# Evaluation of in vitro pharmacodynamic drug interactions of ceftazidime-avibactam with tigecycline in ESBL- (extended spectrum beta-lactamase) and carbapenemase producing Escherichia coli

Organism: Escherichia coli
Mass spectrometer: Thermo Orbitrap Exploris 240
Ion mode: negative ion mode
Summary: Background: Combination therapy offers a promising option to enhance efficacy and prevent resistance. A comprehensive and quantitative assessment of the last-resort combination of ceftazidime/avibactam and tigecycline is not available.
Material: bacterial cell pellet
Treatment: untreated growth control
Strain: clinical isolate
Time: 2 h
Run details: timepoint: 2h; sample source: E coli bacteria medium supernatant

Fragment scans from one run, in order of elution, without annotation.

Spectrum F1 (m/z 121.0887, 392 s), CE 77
121.0887;100
65.7741;8
47.5875;8

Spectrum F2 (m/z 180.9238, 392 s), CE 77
83.0253;100
180.9243;25
57.2598;24
93.3326;21
41.0148;19
108.4063;19

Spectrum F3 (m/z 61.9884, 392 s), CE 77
61.9885;100
45.9935;7

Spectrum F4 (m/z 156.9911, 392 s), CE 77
59.0139;100
45.2551;6
107.8210;6
40.2051;5
55.7230;5

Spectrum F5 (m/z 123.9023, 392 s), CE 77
123.9023;100
71.4353;4
49.5627;4
41.5129;4
59.3849;3
92.8418;3

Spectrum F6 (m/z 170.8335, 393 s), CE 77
170.8336;100
45.0479;1

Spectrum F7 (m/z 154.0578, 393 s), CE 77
47.9995;100
154.0582;2

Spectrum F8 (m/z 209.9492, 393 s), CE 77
61.9885;100
209.9504;14
56.2616;12
64.7349;12

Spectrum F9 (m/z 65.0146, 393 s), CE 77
65.0146;100
56.8867;6

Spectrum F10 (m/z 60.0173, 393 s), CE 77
60.0173;100

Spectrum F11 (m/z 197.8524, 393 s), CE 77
61.9885;100
45.9935;3
197.8524;2

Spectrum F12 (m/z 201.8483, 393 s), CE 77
61.9884;100
59.0139;32
60.0174;6
45.9934;4
154.8907;3

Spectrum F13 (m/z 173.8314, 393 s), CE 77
173.8317;100
91.9054;18
80.9326;17
41.0340;14

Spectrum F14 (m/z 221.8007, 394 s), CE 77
123.9023;100
221.8015;12
178.0742;5
143.0579;5

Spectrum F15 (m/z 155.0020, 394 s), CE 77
52.4200;100
87.0667;99

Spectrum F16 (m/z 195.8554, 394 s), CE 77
61.9885;100
195.8559;4
45.9936;3

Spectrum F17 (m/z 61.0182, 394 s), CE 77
61.0182;100

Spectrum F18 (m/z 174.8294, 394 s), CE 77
174.8286;100
75.8020;2
149.9079;2
43.7975;2
54.0482;2

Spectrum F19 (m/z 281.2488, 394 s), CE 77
281.2494;100
83.3511;7

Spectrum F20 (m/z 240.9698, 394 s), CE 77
59.0139;100
170.1946;9
151.9511;9
83.9368;9

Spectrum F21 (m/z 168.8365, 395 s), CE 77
168.8366;100
87.9490;1
88.1150;1
122.8943;1

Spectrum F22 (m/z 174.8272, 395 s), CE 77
174.8288;100
97.6776;3
52.6930;3
48.1753;2
40.4010;2

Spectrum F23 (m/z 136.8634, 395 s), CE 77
136.8631;100
93.0461;3

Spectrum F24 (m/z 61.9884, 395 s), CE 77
61.9884;100
45.9935;6

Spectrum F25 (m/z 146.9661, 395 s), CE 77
61.9885;100
45.9936;4

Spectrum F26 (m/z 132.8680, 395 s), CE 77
132.8680;100
61.0334;1
92.0395;1
99.0179;1

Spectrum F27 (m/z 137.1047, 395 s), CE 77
137.1046;100
119.4329;3
47.1609;3

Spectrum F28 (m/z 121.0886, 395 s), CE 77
121.0888;100
41.4406;7
50.4179;7
97.3044;6
64.5483;6

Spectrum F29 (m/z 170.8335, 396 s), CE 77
170.8336;100
121.8960;1

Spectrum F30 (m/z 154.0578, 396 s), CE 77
47.9995;100
154.0582;2
72.6668;2
112.4811;2
93.2627;2

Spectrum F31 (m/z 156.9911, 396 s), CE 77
59.0139;100
101.5765;8
42.7494;8
40.1247;7

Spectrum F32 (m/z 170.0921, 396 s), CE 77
153.0655;100
170.0919;79
134.8661;73
72.0093;44
132.8681;23

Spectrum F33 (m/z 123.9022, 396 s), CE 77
123.9023;100
52.7325;4

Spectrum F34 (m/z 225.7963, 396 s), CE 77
125.9000;100
127.8979;31
123.9027;19
225.7955;14
55.0735;11

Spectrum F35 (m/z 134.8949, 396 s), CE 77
134.8943;100
99.9259;17
40.9694;4

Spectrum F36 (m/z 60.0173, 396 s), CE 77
60.0173;100

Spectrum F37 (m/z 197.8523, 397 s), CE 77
61.9884;100
45.9936;4
197.8528;2

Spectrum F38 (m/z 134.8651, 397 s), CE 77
134.8656;100
99.9260;3
115.0746;1

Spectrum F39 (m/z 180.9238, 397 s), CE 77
83.0252;100
180.9240;16
135.3302;16
112.9229;15
45.6850;14

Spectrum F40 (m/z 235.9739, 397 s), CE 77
59.0138;100
138.9953;14
56.0054;13
229.1211;13
69.0364;13
158.8062;12
74.0784;12
146.0275;12
134.1097;12
88.0713;12
134.0941;12
57.9541;12
216.9495;12
71.0684;11
118.0144;11
114.9292;11
105.9936;11
83.0025;11

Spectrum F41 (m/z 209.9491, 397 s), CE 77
61.9884;100
209.9517;12
177.2887;11
165.0412;11
53.4705;10
60.6219;9

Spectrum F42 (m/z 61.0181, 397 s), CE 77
61.0181;100

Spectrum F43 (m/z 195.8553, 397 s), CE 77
61.9885;100
45.9935;4
195.8553;3

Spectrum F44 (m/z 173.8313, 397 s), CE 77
173.8314;100
64.4205;17
93.6579;16
91.9542;15
41.9994;13
95.7146;12

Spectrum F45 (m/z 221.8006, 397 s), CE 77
123.9023;100
221.8016;14
123.0945;6
184.0873;5

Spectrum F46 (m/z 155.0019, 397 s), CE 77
80.7816;100
71.5880;84

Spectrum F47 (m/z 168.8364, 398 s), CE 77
168.8365;100
77.9114;1
126.0012;1
74.9347;1
138.0293;1
61.9894;1

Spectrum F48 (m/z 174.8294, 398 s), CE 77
174.8287;100
41.5868;2
54.9760;2
64.6412;2
133.5221;2
83.0569;2

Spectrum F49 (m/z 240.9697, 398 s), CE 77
59.0140;100
222.1923;9
54.5292;8
201.7566;8
97.7273;8

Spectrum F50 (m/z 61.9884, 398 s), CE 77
61.9885;100
45.9935;7

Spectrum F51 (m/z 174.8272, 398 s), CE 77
174.8286;100
76.0369;2
58.9338;2

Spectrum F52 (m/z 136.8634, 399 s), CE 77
136.8629;100
94.9803;3
99.9249;3

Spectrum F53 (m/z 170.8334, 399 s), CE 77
170.8335;100
56.9867;1

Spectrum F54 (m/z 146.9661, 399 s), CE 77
61.9885;100
45.9935;4

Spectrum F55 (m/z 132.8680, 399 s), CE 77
132.8681;100
58.0182;1
55.1432;1
52.8048;1
105.2887;1
106.7670;1
42.0004;1

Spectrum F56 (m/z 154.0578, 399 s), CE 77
47.9995;100
116.6868;3
46.4157;3
51.8268;3
83.3087;3
41.1801;2
40.0379;2

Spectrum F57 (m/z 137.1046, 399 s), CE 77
137.1047;100
99.9255;4
66.0497;3
117.0402;3
108.1116;3

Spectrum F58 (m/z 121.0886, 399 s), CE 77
121.0887;100
108.1156;4
53.9477;4

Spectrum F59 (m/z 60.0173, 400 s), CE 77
60.0173;100
59.0139;1

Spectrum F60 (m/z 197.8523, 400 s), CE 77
61.9885;100
45.9936;4
197.8537;2
